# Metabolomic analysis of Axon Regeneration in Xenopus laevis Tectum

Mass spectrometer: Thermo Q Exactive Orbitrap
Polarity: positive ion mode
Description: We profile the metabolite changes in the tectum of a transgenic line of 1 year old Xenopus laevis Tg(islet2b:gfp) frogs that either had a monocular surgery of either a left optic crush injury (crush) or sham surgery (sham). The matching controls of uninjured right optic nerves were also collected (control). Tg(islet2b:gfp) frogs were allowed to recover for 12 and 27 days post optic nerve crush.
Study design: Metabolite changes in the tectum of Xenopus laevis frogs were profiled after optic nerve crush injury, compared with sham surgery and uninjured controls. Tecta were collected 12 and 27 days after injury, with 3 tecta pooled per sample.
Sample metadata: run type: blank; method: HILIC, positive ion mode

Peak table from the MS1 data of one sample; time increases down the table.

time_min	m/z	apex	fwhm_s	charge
10.13	102.0915	1.7e5	3	1
10.13	79.9901	9.3e4	3	-
10.13	208.0387	9.3e4	5	1
10.13	111.0917	7.0e4	3	1
10.13	227.0331	6.7e4	5	1
10.13	106.0458	4.8e4	3	-
10.17	144.9818	5.1e4	6	-
10.18	102.0915	5.3e4	2	-
10.24	83.0607	1.1e5	3	-
10.24	284.3301	9.8e4	3	1
10.24	79.9901	9.6e4	3	-
10.24	208.0387	5.6e4	3	-
10.24	111.0917	5.3e4	3	-
10.24	273.1662	5.1e4	3	1
10.24	227.0331	5.0e4	3	-
10.24	241.0487	4.5e4	3	-
10.35	102.0915	2.3e5	4	-
10.35	79.9901	1.1e5	4	-
10.35	111.0917	8.4e4	4	1
10.35	227.0331	6.3e4	3	-
10.35	285.3334	6.3e4	6	-
10.35	86.0968	5.0e4	8	-
10.35	97.0762	4.6e4	5	-
10.40	284.3301	3.1e5	7	-
10.40	208.0387	1.7e5	4	1
10.40	273.1662	1.3e5	6	1
10.40	255.1557	9.5e4	6	1
10.40	313.1973	9.5e4	7	1
10.40	222.0543	6.1e4	5	1
10.40	241.0487	5.9e4	7	1
10.40	104.1069	5.6e4	3	-
10.40	144.9817	4.7e4	8	-
10.43	83.0607	2.2e5	3	-
10.43	79.9901	1.0e5	3	-
10.43	111.0917	8.7e4	3	-
10.43	97.0762	5.2e4	3	-
10.46	113.1073	1.5e5	3	-
10.51	102.0914	2.5e5	3	-
10.51	284.3301	2.0e5	3	1
10.51	79.9901	9.7e4	3	-
10.51	111.0917	9.3e4	3	-
10.51	227.0331	7.2e4	3	-
10.51	106.0457	6.9e4	5	-
10.51	273.1662	6.3e4	3	1
10.51	313.1973	5.5e4	3	1
10.51	97.0762	5.4e4	4	-
10.51	86.0968	5.0e4	3	-
10.51	255.1557	4.9e4	3	-
10.70	284.3301	2.2e5	3	1
10.70	83.0607	1.7e5	3	-
10.70	79.9901	1.3e5	3	-
10.70	111.0917	1.1e5	3	-
10.70	273.1662	7.2e4	3	1
10.70	86.0967	7.0e4	3	-
10.70	208.0386	6.7e4	3	-
10.70	97.0762	6.3e4	3	-
10.70	313.1973	5.9e4	3	1
10.70	255.1557	5.7e4	3	-
10.70	106.0457	5.7e4	3	-
10.70	227.0331	5.3e4	3	-
10.70	105.1104	5.1e4	3	-
10.70	217.1039	4.4e4	3	-
10.70	74.0717	4.4e4	3	-
10.85	105.0424	1.1e5	2	-
10.88	113.1073	3.4e5	3	1
10.88	284.3301	2.7e5	5	1
10.88	208.0387	1.5e5	4	1
10.88	102.0914	1.4e5	3	1
10.88	273.1662	1.0e5	5	1
10.88	313.1973	9.1e4	5	1
10.88	255.1557	7.8e4	5	1
10.88	227.0331	7.6e4	5	-
10.88	217.1039	6.5e4	4	1
10.88	144.9817	5.3e4	5	-
10.88	222.0542	4.3e4	7	-
10.91	113.1073	4.4e5	4	1
10.91	83.0607	2.2e5	4	-
10.91	111.0917	1.0e5	4	-
10.91	79.9901	9.7e4	4	-
10.91	86.0968	5.5e4	3	-
10.91	97.0762	5.2e4	4	-
10.91	106.0457	4.8e4	4	-
10.93	113.1073	1.8e5	3	1
10.98	284.3302	7.6e4	3	1
11.03	284.3301	3.3e5	4	1
11.03	83.0607	2.2e5	4	-
11.03	208.0387	1.5e5	4	-
11.03	111.0917	1.4e5	5	1
11.03	273.1662	1.4e5	4	1
11.03	255.1557	1.1e5	3	1
11.03	313.1973	1.0e5	5	1
11.03	227.0331	8.3e4	4	-
11.03	217.1039	7.8e4	3	1
11.03	167.0122	6.7e4	4	-
11.03	144.9817	5.9e4	5	-
11.03	86.0968	5.2e4	5	-
11.03	125.1071	5.0e4	4	-
11.06	79.9901	9.5e4	4	-
11.06	97.0762	5.7e4	7	-
11.09	113.1074	1.5e5	7	-
11.12	113.1073	3.5e5	3	-
11.12	83.0607	2.5e5	3	-
11.12	227.0332	5.9e4	3	-
11.33	255.1557	1.0e5	5	1
11.33	144.9817	9.9e4	5	1
11.33	215.1247	5.2e4	4	-
11.36	284.3301	3.1e5	4	1
11.36	208.0386	1.7e5	4	-
11.36	74.0969	1.6e5	3	1
11.36	104.1071	1.6e5	4	1
11.36	105.0424	1.5e5	3	1
11.36	273.1662	1.4e5	5	1
11.36	313.1973	1.1e5	5	1
11.36	111.0917	8.2e4	5	1
11.36	217.1039	7.6e4	4	1
11.36	167.0123	6.7e4	4	-
11.36	102.0915	5.6e4	5	1
11.36	227.0331	5.4e4	5	1
11.36	125.1071	5.0e4	4	-
11.44	105.0424	1.8e5	3	1
11.44	104.1071	8.5e4	3	-
11.45	74.0969	1.3e5	5	-
11.46	113.1073	2.9e5	3	1
11.46	144.9817	1.4e5	3	1
11.46	284.3301	1.4e5	3	-
11.46	102.0915	1.3e5	3	1
11.46	273.1662	1.1e5	3	1
11.46	313.1973	1.1e5	3	1
11.46	111.0917	9.4e4	3	1
11.46	83.0608	8.6e4	3	-
11.46	255.1557	5.6e4	3	-
11.46	79.9901	5.4e4	3	-
11.52	284.3301	3.2e5	3	1
11.52	208.0387	1.0e5	3	1
11.52	144.9817	9.9e4	5	-
11.52	255.1557	9.8e4	3	1
11.52	217.1039	6.9e4	3	-
11.52	196.2054	5.7e4	3	-
11.52	215.1247	5.3e4	3	-
11.52	167.0123	5.1e4	4	-
11.52	182.1898	4.3e4	3	-
11.55	83.0607	1.3e5	3	-
11.55	79.9901	6.8e4	3	-
11.55	97.0762	4.4e4	3	-
11.65	83.0607	1.8e5	3	1
11.65	144.9817	1.3e5	5	1
11.65	86.0967	9.1e4	3	-
11.65	97.0762	8.2e4	3	1
11.65	74.0717	5.8e4	3	-
11.65	102.1278	5.6e4	3	1
11.65	75.1002	4.7e4	3	-
11.66	284.3301	3.6e5	3	-
11.66	111.0917	1.5e5	5	1
11.66	313.1973	1.2e5	5	1
11.66	255.1557	1.1e5	3	1
11.66	217.1039	8.7e4	3	1
11.66	208.0387	8.5e4	2	-
11.66	215.1247	6.5e4	3	1
11.69	113.1073	2.3e5	5	1
11.69	74.0969	2.0e5	5	-
11.72	104.1071	2.3e5	5	-
11.74	74.0969	2.9e5	8	-
11.75	273.1661	2.4e5	3	1
11.75	144.9817	2.1e5	2	-
11.75	279.0922	1.6e5	3	1
11.75	217.1039	1.2e5	3	1
11.75	196.2054	1.1e5	10	1
11.75	255.1557	9.9e4	3	1
11.75	215.1247	9.8e4	3	1
11.75	146.9798	9.7e4	3	1
11.75	352.1811	9.0e4	3	1
11.75	125.1071	8.7e4	4	-
11.75	337.1450	8.5e4	3	1
11.75	285.3334	8.5e4	3	1
11.75	324.1499	6.2e4	3	1
11.75	308.2420	5.5e4	9	1
11.75	250.2003	5.4e4	3	1
11.75	261.1299	5.3e4	4	1
11.75	130.1587	4.9e4	9	-
11.75	168.1126	4.8e4	3	1
11.75	139.1226	4.5e4	9	-
11.75	332.3299	4.4e4	9	1
11.75	208.0386	4.3e4	3	-
11.75	298.3093	4.3e4	3	1
11.81	74.0969	1.1e5	3	-
11.85	86.0967	1.6e5	3	-
11.85	79.9901	1.3e5	3	-
11.85	102.1278	9.2e4	3	-
11.85	75.1002	8.6e4	4	-
11.85	74.0717	8.0e4	3	-
11.85	88.1123	6.8e4	3	-
11.85	106.0457	5.5e4	3	-
11.85	95.0605	5.5e4	3	-
11.87	273.1661	2.3e5	3	1
11.87	144.9816	2.2e5	3	1
11.87	111.0916	2.0e5	3	1
11.87	279.0922	1.8e5	3	1
11.87	313.1972	1.4e5	4	1
11.87	255.1556	1.1e5	3	1
11.87	217.1039	1.1e5	3	1
11.87	196.2053	9.9e4	4	-
11.87	352.1810	9.1e4	4	1
11.87	215.1246	9.1e4	3	1
11.87	208.0386	8.5e4	3	1
11.87	182.1897	8.4e4	4	1
11.87	125.1071	8.2e4	3	1
11.87	298.3092	7.4e4	3	1
11.87	332.3298	7.1e4	3	-
11.87	256.2988	6.9e4	3	-
11.87	337.1450	6.6e4	3	1
11.87	308.2419	6.5e4	4	1
11.87	324.1499	6.3e4	4	1
11.87	304.2986	5.9e4	3	-
11.87	250.2003	5.3e4	4	1
11.87	261.1299	5.2e4	3	1
11.87	130.1587	5.1e4	4	1
11.87	353.1439	4.8e4	5	1
11.87	331.2077	4.8e4	4	1
11.87	139.1225	4.7e4	4	1
11.87	282.3144	4.6e4	3	1
11.87	168.1125	4.4e4	3	1
11.87	203.1747	4.3e4	3	1
11.93	83.0607	2.7e5	3	1
11.93	86.0967	1.7e5	5	-
11.93	79.9901	1.2e5	5	-
11.93	97.0762	1.1e5	5	1
11.93	102.1278	9.8e4	6	1
11.93	95.0606	8.4e4	4	-
11.93	100.1122	6.8e4	10	1
11.93	81.0451	4.6e4	5	-
11.95	102.0914	2.6e5	5	1
11.96	144.9817	2.1e5	5	-
11.96	111.0916	1.7e5	5	-
11.96	298.3093	1.0e5	3	1
11.96	332.3298	1.0e5	3	1
11.96	255.1556	9.9e4	4	-
11.96	217.1039	9.6e4	4	1
11.96	146.9799	9.2e4	5	-
11.96	304.2987	9.0e4	3	1
11.96	256.2988	8.8e4	4	1
11.96	282.3144	6.9e4	3	1
11.96	337.1450	6.3e4	3	-
11.96	300.3249	5.3e4	3	1
11.97	88.1124	7.8e4	5	-
12.01	74.0969	4.2e5	4	-
12.04	74.0969	3.4e5	5	-
12.07	273.1661	2.2e5	3	1
12.07	279.0923	1.5e5	4	-
12.07	313.1973	1.3e5	3	1
12.07	255.1557	1.1e5	3	1
12.07	217.1039	1.1e5	3	1
12.07	256.2989	9.7e4	3	1
12.07	298.3093	9.3e4	3	1
12.07	332.3298	9.0e4	4	1
12.07	304.2987	8.4e4	3	1
12.07	208.0386	7.1e4	3	-
12.07	125.1071	6.8e4	3	1
12.07	282.3145	6.4e4	3	1
12.07	337.1450	5.5e4	3	1
12.07	300.3250	5.2e4	3	1
12.07	261.1299	5.0e4	3	1
12.07	263.0879	4.7e4	3	1
12.09	83.0607	2.2e5	3	1
12.09	111.0917	1.3e5	3	1
12.09	215.1247	8.5e4	3	1
12.09	352.1811	8.4e4	4	1
12.09	79.9901	8.1e4	6	-
12.09	324.1499	6.0e4	6	-
12.09	100.1122	5.7e4	6	-
12.09	97.0762	5.6e4	6	-
12.09	250.2003	5.3e4	3	1
12.10	104.1070	2.6e5	3	-
12.13	83.0607	1.9e5	3	-
12.13	86.0967	1.6e5	6	1
12.13	88.1124	8.1e4	6	-
12.13	106.0457	4.4e4	3	-
12.14	146.9798	6.1e4	3	-
12.16	74.0969	2.8e5	3	-
12.22	144.9816	2.1e5	3	1
12.22	324.1497	8.8e4	2	1
12.23	273.1660	3.0e5	8	1
12.23	279.0921	2.1e5	2	1
12.23	352.1809	1.5e5	2	1
12.23	217.1038	1.4e5	8	1
12.23	313.1972	1.4e5	8	1
12.23	255.1556	1.3e5	9	1
12.23	215.1246	1.3e5	8	1
12.23	88.1123	1.2e5	5	-
12.23	196.2053	1.1e5	8	-
12.23	337.1449	8.3e4	9	1
12.23	182.1897	7.9e4	8	-
12.23	250.2002	7.8e4	3	1
12.23	79.9900	7.2e4	2	-
12.23	118.1225	7.1e4	5	-
12.23	125.1071	7.1e4	9	1
12.23	222.1691	6.9e4	8	1
12.23	203.1747	6.4e4	9	1
12.23	261.1298	6.2e4	8	1
12.23	208.0386	5.6e4	9	1
12.23	130.1587	5.4e4	8	1
12.23	114.1106	4.8e4	9	-
12.23	240.1795	4.5e4	2	1
12.23	119.1177	4.4e4	9	-
12.23	305.1558	4.4e4	8	1
12.23	331.2077	4.3e4	8	1
12.26	86.0967	2.4e5	5	-
12.26	105.1103	1.4e5	5	1
12.26	111.0916	1.3e5	9	1
12.26	79.9901	1.0e5	3	-
12.26	97.0762	7.1e4	4	-
12.26	95.0605	6.4e4	4	-
12.26	106.0457	5.8e4	4	-
12.26	74.0717	5.2e4	4	-
12.31	144.9817	1.6e5	4	1
12.31	298.3092	1.5e5	5	1
12.31	332.3298	1.4e5	6	1
12.31	256.2988	1.3e5	5	1
12.31	304.2986	1.2e5	6	1
12.31	282.3144	1.2e5	4	1
12.31	300.3249	8.5e4	5	1
12.31	167.1537	6.4e4	4	1
12.31	263.0878	5.5e4	8	1
12.31	353.1438	5.4e4	8	1
12.31	146.1170	4.5e4	8	1
12.31	118.1225	4.3e4	4	1
12.33	86.0967	2.0e5	2	1
12.33	83.0607	1.7e5	3	1
12.33	88.1123	1.0e5	3	1
12.33	102.1278	9.8e4	3	-
12.33	79.9901	7.1e4	3	-
12.33	100.1122	4.9e4	4	1
12.33	97.0762	4.7e4	3	-
12.38	102.0914	3.9e5	6	-
12.38	273.1661	2.2e5	3	1
12.38	255.1556	1.2e5	3	1
12.38	217.1039	1.2e5	3	-
12.38	215.1246	1.0e5	2	1
12.38	261.1298	5.1e4	3	-
12.39	74.0970	3.7e5	5	-
12.47	104.1071	4.4e5	6	1
12.47	74.0969	3.0e5	3	-
12.47	273.1661	2.7e5	3	1
12.47	279.0923	1.8e5	4	1
12.47	298.3093	1.5e5	3	1
12.47	255.1557	1.5e5	3	1
12.47	332.3298	1.4e5	3	1
12.47	313.1973	1.3e5	3	1
12.47	304.2987	1.3e5	3	1
12.47	256.2989	1.2e5	3	1
12.47	215.1246	1.2e5	4	1
12.47	282.3145	1.0e5	4	1
12.47	337.1451	9.1e4	3	1
12.47	300.3250	8.0e4	3	1
12.47	118.1225	7.1e4	3	-
12.47	111.0917	6.8e4	3	-
12.47	203.1748	6.5e4	3	1
12.47	196.2053	6.2e4	3	1
12.47	261.1299	6.2e4	3	-
12.47	125.1071	5.9e4	3	-
12.47	167.1538	5.9e4	3	-
12.47	263.0879	5.5e4	3	1
12.47	182.1898	4.9e4	4	1
12.47	305.1559	4.8e4	3	-
12.47	146.1171	4.7e4	3	1
12.47	353.1440	4.6e4	3	1
12.47	130.1587	4.4e4	3	1
12.47	308.2419	4.3e4	3	1
12.48	352.1811	1.4e5	3	1
12.48	83.0608	1.2e5	3	-
12.48	102.1279	6.5e4	3	-
12.48	324.1499	6.5e4	3	1
12.48	88.1124	5.7e4	3	-
12.48	75.1002	5.3e4	3	-
12.48	250.2004	4.6e4	3	1
12.50	74.0969	2.3e5	7	-
12.53	74.0969	1.1e5	3	-
12.54	144.9817	1.3e5	4	-
12.55	113.1073	2.8e5	5	1
12.55	313.1973	6.9e4	5	1
12.55	255.1557	5.7e4	4	-
12.57	83.0607	1.7e5	3	1
12.57	102.1278	1.2e5	4	1
12.57	273.1662	1.1e5	6	1
12.57	79.9901	7.5e4	3	-
12.57	111.0917	7.4e4	4	1
12.57	217.1039	6.1e4	5	1
12.57	95.0606	5.5e4	4	-
12.57	97.0762	4.7e4	3	-
12.57	100.1122	4.7e4	4	1
12.58	86.0967	3.2e5	4	1
12.58	88.1124	1.6e5	4	1
12.61	144.9817	3.0e5	2	1
12.61	279.0923	1.8e5	4	1
12.61	352.1811	1.3e5	4	1
12.61	332.3299	1.1e5	7	1
12.61	324.1499	9.1e4	4	1
12.61	256.2989	8.5e4	7	1
12.61	304.2987	8.2e4	7	1
12.61	300.3250	5.3e4	7	1
12.61	203.1748	4.5e4	6	-
